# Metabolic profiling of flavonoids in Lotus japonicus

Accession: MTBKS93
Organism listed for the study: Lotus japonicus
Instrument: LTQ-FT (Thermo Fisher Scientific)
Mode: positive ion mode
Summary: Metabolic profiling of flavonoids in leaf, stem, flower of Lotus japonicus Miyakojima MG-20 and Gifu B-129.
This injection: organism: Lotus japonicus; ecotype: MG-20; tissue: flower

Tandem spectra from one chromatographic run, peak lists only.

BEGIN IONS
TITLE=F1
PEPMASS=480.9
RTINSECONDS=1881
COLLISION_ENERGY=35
319.1 999
END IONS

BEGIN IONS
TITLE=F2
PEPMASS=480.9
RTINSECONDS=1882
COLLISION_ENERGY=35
319.1 999
END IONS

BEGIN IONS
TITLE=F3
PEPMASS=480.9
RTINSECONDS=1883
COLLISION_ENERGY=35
319.1 999
END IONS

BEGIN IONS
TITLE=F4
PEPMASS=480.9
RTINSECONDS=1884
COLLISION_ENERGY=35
319.1 999
END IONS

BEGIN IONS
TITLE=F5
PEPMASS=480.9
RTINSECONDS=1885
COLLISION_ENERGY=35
319.1 999
END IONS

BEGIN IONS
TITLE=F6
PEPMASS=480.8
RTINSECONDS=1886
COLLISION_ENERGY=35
319.1 999
END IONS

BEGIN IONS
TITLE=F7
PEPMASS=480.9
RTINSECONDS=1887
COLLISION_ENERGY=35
319.1 999
359.0 23
END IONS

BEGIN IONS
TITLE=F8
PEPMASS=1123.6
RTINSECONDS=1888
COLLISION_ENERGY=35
863.4 25
898.5 24
994.6 74
995.7 35
1037.6 21
1038.7 31
1065.6 999
1066.6 619
1067.7 207
1095.6 42
1105.6 253
1106.7 172
1107.7 38
END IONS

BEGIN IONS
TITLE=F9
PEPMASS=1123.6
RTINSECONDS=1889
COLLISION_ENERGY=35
863.5 21
994.7 81
995.6 38
1037.7 32
1065.7 999
1066.6 566
1067.7 172
1095.7 28
1105.7 214
1106.7 155
1107.7 42
END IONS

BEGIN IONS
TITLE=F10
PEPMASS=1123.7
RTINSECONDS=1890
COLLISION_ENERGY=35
863.6 24
898.7 20
994.5 74
995.5 46
996.6 22
1037.7 26
1038.6 30
1065.7 999
1066.7 610
1067.7 188
1095.7 33
1096.7 24
1105.7 260
1106.7 173
1107.7 48
END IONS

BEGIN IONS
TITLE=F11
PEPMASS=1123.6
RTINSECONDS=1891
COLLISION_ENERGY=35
863.5 30
994.6 92
995.6 37
1037.6 38
1038.6 35
1065.6 999
1066.7 632
1067.6 193
1095.6 35
1096.7 22
1105.7 223
1106.7 162
1107.8 47
END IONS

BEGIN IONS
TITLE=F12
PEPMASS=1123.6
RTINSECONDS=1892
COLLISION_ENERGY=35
898.5 28
994.6 70
995.6 44
1037.6 22
1038.7 22
1065.6 999
1066.7 588
1067.6 167
1095.7 36
1105.7 225
1106.6 149
1107.8 45
END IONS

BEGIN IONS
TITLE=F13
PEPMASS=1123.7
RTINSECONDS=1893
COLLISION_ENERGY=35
994.6 75
995.6 63
1037.7 33
1038.6 23
1065.6 999
1066.6 609
1067.6 187
1095.8 25
1105.7 247
1106.7 145
1107.8 61
END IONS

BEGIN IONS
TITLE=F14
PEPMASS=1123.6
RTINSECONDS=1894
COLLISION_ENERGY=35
863.5 21
994.6 62
995.6 41
1037.7 50
1065.7 999
1066.6 574
1067.6 181
1095.6 35
1105.7 236
1106.7 131
1107.8 46
END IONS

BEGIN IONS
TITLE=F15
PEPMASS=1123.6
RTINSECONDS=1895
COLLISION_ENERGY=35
863.6 23
898.5 21
994.7 61
995.6 36
1037.6 39
1038.6 22
1065.6 999
1066.7 628
1067.7 200
1095.6 30
1096.7 26
1105.7 248
1106.6 160
1107.8 47
END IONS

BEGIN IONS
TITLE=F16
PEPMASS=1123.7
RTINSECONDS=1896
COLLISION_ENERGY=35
863.5 31
994.5 66
995.5 41
1037.7 29
1038.7 21
1065.6 999
1066.6 557
1067.8 198
1095.7 26
1096.7 24
1105.7 240
1106.7 135
1107.7 41
END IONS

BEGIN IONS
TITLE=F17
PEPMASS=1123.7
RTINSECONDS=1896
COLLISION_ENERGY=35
863.5 26
994.6 73
995.6 51
1037.7 35
1038.7 28
1065.7 999
1066.6 609
1067.6 209
1095.6 32
1105.7 219
1106.6 144
1107.7 61
END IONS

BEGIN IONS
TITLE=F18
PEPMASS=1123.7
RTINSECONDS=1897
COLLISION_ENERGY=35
863.5 24
994.6 74
995.6 26
1037.6 38
1038.7 27
1065.7 999
1066.6 577
1067.7 185
1095.6 49
1096.7 27
1105.6 236
1106.7 157
1107.7 52
END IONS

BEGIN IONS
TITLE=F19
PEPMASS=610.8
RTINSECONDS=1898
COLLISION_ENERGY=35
195.1 22
303.1 386
319.2 21
397.3 139
398.3 37
448.4 321
449.1 999
465.0 242
577.3 41
END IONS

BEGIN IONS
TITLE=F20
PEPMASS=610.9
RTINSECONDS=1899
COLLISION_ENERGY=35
303.1 255
397.3 69
449.0 999
465.0 96
END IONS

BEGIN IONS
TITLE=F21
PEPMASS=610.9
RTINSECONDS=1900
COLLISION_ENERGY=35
303.1 320
397.3 56
448.4 93
449.1 999
465.1 66
END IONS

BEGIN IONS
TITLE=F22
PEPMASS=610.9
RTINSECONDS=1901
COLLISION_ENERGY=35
303.1 262
397.3 41
449.0 999
450.0 23
465.1 39
END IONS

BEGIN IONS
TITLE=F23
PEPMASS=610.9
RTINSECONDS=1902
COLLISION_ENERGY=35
303.1 277
397.3 29
449.0 999
465.1 25
END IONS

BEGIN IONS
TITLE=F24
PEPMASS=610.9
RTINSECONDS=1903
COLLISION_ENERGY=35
303.1 291
397.3 25
449.0 999
END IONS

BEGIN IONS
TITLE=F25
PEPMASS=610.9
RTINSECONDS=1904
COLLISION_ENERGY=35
303.1 282
397.3 22
449.0 999
450.0 24
END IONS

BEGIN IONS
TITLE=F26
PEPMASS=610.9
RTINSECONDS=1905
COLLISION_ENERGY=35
303.1 289
397.3 31
448.9 999
465.1 23
END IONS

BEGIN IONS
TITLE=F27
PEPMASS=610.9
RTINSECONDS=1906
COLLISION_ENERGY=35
303.1 282
397.2 28
449.0 999
465.0 21
END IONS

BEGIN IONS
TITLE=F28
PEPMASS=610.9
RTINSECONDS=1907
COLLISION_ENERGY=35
303.1 239
397.3 22
449.0 999
450.1 29
END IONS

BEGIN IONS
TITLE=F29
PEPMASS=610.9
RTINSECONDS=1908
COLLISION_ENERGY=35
303.2 275
397.3 33
449.0 999
465.0 22
END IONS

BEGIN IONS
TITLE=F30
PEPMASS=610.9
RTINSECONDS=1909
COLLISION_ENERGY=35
303.2 302
397.4 46
448.4 130
449.0 999
END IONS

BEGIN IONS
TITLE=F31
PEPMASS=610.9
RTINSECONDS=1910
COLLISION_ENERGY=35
303.1 254
397.3 58
448.9 999
END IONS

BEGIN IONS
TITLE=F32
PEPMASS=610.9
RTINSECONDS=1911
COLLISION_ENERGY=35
303.2 266
397.2 64
449.0 999
465.1 21
END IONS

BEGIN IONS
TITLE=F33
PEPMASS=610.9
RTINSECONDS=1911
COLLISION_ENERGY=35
303.1 250
397.2 92
398.3 30
448.9 999
449.9 29
465.1 21
577.3 24
END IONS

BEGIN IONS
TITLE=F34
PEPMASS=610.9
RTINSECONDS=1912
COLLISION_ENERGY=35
195.2 25
303.1 326
397.3 147
398.3 27
448.3 207
449.0 999
450.1 29
465.1 24
577.3 27
END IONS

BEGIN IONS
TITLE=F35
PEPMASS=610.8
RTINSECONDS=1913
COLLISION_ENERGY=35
195.0 29
303.1 376
397.2 168
398.2 41
436.2 22
448.4 314
449.1 999
465.2 30
577.3 47
END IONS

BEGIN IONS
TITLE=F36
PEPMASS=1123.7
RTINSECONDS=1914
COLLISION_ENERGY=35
863.5 21
994.6 79
995.7 39
1037.7 32
1038.7 28
1065.6 999
1066.6 623
1067.7 180
1095.6 27
1096.8 21
1105.6 232
1106.7 168
1107.7 50
END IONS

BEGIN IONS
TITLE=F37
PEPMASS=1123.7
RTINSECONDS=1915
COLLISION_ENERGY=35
863.4 24
994.6 75
995.6 40
1037.6 40
1038.7 29
1065.6 999
1066.7 619
1067.6 178
1095.5 32
1096.6 20
1105.6 234
1106.7 149
1107.8 37
END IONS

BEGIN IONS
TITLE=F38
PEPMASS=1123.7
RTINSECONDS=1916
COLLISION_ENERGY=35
863.5 24
994.6 65
995.6 52
1037.6 35
1038.7 33
1065.6 999
1066.6 627
1067.7 192
1095.6 40
1105.6 227
1106.7 156
1107.8 48
END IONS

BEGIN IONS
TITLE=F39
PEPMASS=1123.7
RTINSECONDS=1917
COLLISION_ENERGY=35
863.6 23
994.6 68
995.6 44
1037.6 34
1038.7 28
1065.6 999
1066.6 585
1067.8 192
1095.7 27
1096.7 23
1105.7 233
1106.7 165
1107.8 47
END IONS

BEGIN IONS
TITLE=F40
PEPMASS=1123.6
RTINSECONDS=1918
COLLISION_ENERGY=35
863.5 29
864.5 27
994.7 95
995.7 45
1037.6 33
1038.6 27
1065.6 999
1066.6 666
1067.6 178
1095.7 35
1096.7 30
1105.7 258
1106.7 154
1107.7 60
END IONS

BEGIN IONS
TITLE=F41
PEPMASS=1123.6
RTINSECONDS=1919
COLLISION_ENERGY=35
863.5 23
994.5 87
995.5 36
1037.6 36
1038.6 23
1065.7 999
1066.6 647
1067.7 211
1095.6 41
1096.6 24
1105.7 220
1106.6 157
1107.7 44
END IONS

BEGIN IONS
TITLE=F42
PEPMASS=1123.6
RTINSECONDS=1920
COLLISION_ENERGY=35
863.5 23
898.5 21
994.6 68
995.5 51
1037.6 29
1038.6 24
1065.6 999
1066.6 601
1067.7 174
1095.6 36
1105.6 231
1106.7 123
1107.7 48
END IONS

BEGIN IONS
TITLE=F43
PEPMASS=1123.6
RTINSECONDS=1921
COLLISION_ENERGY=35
863.4 31
994.6 74
995.6 41
1037.7 27
1038.6 36
1065.7 999
1066.6 640
1067.6 196
1095.7 27
1096.6 22
1105.7 234
1106.7 137
1107.7 56
END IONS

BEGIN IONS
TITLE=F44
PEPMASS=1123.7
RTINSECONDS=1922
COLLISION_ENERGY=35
863.6 24
994.7 96
995.7 41
1037.6 33
1065.6 999
1066.6 641
1067.6 198
1095.7 35
1105.6 210
1106.6 178
1107.7 55
END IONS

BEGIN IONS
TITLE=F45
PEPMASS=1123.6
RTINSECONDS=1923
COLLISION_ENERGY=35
863.6 27
994.6 86
995.6 51
1037.6 38
1038.8 27
1065.7 999
1066.6 606
1067.7 168
1095.6 35
1096.7 22
1105.7 245
1106.7 146
1107.7 56
END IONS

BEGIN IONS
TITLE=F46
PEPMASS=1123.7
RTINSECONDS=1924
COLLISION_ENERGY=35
863.5 24
994.6 65
995.6 45
1037.7 39
1065.7 999
1066.7 620
1067.7 179
1095.7 39
1096.6 20
1105.7 233
1106.7 160
1107.6 57
END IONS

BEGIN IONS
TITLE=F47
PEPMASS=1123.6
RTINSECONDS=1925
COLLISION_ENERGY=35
898.6 29
948.6 23
994.6 53
995.6 50
1037.6 26
1038.5 26
1065.7 999
1066.7 632
1067.6 202
1095.5 25
1105.7 239
1106.7 160
1107.7 44
END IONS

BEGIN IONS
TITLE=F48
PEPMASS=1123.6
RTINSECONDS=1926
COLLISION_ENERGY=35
898.6 21
994.6 77
995.6 53
1037.6 23
1038.7 20
1065.6 999
1066.6 601
1067.6 192
1095.5 40
1096.6 26
1105.6 275
1106.6 163
1107.7 53
END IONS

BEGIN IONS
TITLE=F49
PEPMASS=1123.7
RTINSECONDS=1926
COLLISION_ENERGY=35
863.5 20
898.5 22
994.6 86
995.6 50
1037.6 32
1038.6 26
1065.6 999
1066.7 580
1067.7 233
1095.6 47
1096.7 25
1105.7 244
1106.6 150
1107.7 58
END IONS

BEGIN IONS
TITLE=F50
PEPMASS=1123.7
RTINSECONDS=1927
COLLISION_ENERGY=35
863.5 37
994.6 76
995.6 49
1037.7 39
1065.6 999
1066.6 575
1067.6 186
1095.5 31
1105.7 219
1106.7 165
1107.8 64
END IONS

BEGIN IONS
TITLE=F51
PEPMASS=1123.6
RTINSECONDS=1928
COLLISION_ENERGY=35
863.4 25
994.6 88
995.6 39
1037.7 43
1038.6 33
1065.6 999
1066.6 659
1067.8 140
1095.7 37
1105.7 229
1106.6 148
1107.7 48
END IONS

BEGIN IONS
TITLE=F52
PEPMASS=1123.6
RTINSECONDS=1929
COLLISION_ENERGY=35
863.5 28
898.6 21
994.6 67
995.6 48
1037.6 35
1038.8 29
1065.6 999
1066.7 644
1067.6 184
1095.7 29
1096.7 20
1105.6 236
1106.6 166
1107.8 47
END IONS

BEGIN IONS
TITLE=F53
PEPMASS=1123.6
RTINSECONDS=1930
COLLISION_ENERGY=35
863.3 28
994.6 68
995.6 53
1037.6 26
1038.7 21
1061.6 22
1065.6 999
1066.7 603
1067.7 189
1095.6 22
1096.7 23
1105.6 228
1106.7 139
1107.7 40
END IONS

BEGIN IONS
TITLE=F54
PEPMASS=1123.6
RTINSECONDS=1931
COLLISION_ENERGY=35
863.6 27
994.6 86
995.7 46
1037.7 36
1038.6 30
1065.6 999
1066.6 593
1067.7 168
1095.7 26
1105.6 213
1106.7 139
1107.8 43
END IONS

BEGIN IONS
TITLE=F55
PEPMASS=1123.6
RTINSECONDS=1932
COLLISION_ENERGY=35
863.6 20
898.5 21
994.7 77
995.6 42
1037.6 37
1038.6 26
1065.6 999
1066.6 586
1067.7 191
1095.7 33
1096.6 26
1105.6 204
1106.7 155
1107.8 57
END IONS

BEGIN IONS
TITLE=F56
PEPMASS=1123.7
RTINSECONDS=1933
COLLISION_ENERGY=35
863.6 25
994.6 65
995.6 40
1037.6 29
1038.6 25
1065.6 999
1066.7 628
1067.6 188
1095.6 29
1096.8 20
1105.6 220
1106.6 159
1107.8 51
END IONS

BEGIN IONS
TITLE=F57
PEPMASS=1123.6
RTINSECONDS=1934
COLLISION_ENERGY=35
863.5 21
898.7 21
994.6 81
995.6 46
1037.7 35
1038.7 25
1065.6 999
1066.6 626
1067.7 142
1095.6 38
1096.6 22
1105.7 247
1106.7 145
1107.8 58
END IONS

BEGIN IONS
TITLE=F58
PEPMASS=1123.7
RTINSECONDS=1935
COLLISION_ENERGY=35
863.5 29
994.6 71
995.7 38
1037.6 47
1038.8 31
1065.6 999
1066.6 646
1067.7 210
1095.7 25
1096.8 23
1105.7 258
1106.7 157
1107.6 65
END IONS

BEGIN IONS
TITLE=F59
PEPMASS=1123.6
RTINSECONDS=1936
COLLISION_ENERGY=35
863.6 23
898.5 21
994.7 78
995.7 47
1037.6 48
1038.6 28
1065.6 999
1066.6 644
1067.7 189
1095.6 30
1096.6 24
1105.7 234
1106.6 152
1107.7 55
END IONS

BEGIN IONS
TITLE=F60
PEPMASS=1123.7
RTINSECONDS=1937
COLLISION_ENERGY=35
863.4 27
994.5 85
995.6 52
1037.7 33
1038.7 31
1065.7 999
1066.7 638
1067.8 199
1095.7 35
1105.7 249
1106.7 164
1107.8 62
END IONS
